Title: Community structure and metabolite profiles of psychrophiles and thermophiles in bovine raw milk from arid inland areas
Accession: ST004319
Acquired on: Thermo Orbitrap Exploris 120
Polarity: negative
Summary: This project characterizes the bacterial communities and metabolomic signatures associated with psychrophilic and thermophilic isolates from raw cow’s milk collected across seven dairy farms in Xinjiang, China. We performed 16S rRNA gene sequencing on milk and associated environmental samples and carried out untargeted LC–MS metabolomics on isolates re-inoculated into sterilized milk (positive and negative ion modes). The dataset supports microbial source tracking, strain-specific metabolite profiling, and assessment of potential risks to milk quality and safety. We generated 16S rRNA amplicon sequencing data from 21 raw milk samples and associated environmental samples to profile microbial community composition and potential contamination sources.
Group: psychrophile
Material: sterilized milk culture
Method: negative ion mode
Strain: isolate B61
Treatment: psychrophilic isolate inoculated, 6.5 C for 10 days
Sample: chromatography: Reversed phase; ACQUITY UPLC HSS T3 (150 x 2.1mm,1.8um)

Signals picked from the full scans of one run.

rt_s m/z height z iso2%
46 728.2112 3.9e5 1 -
46 217.8782 2.7e5 - -
46 169.0144 2.7e5 - -
46 890.2635 2.1e5 - -
46 249.8919 2.1e5 - -
47 161.9137 3.2e5 - -
47 455.0715 3.0e5 1 -
47 404.1045 3.1e7 1 3
47 136.8918 2.7e6 - -
47 746.2217 9.1e5 1 10
47 191.0562 6.7e5 1 -
47 132.9003 4.5e5 - -
47 195.8110 3.6e5 - -
47 431.1040 2.8e5 - -
47 199.8051 2.3e5 - -
47 539.1388 9.1e5 1 34
47 197.8080 4.6e5 - -
47 453.0920 2.0e6 1 3
47 549.1676 6.8e5 1 7
48 256.0940 2.4e5 1 -
48 425.0706 2.2e5 - -
48 387.1144 2.5e7 1 3
48 377.0856 1.4e7 1 32
48 719.2027 4.9e6 1 41
48 341.1088 1.5e6 1 -
48 477.0111 6.5e5 1 32
48 499.0798 2.1e5 1 -
49 469.0213 2.1e6 1 3
49 459.0447 6.0e5 1 -
49 255.8223 2.9e5 - -
49 257.8193 2.5e5 - -
49 126.9051 4.5e5 - -
49 435.0442 2.7e5 1 68
49 283.0784 3.6e5 1 -
49 515.1621 2.4e5 - -
50 146.9661 1.1e6 - -
50 455.1020 7.0e5 1 -
50 523.0897 2.3e5 1 -
51 266.0883 2.9e5 - -
51 129.9759 2.2e5 - -
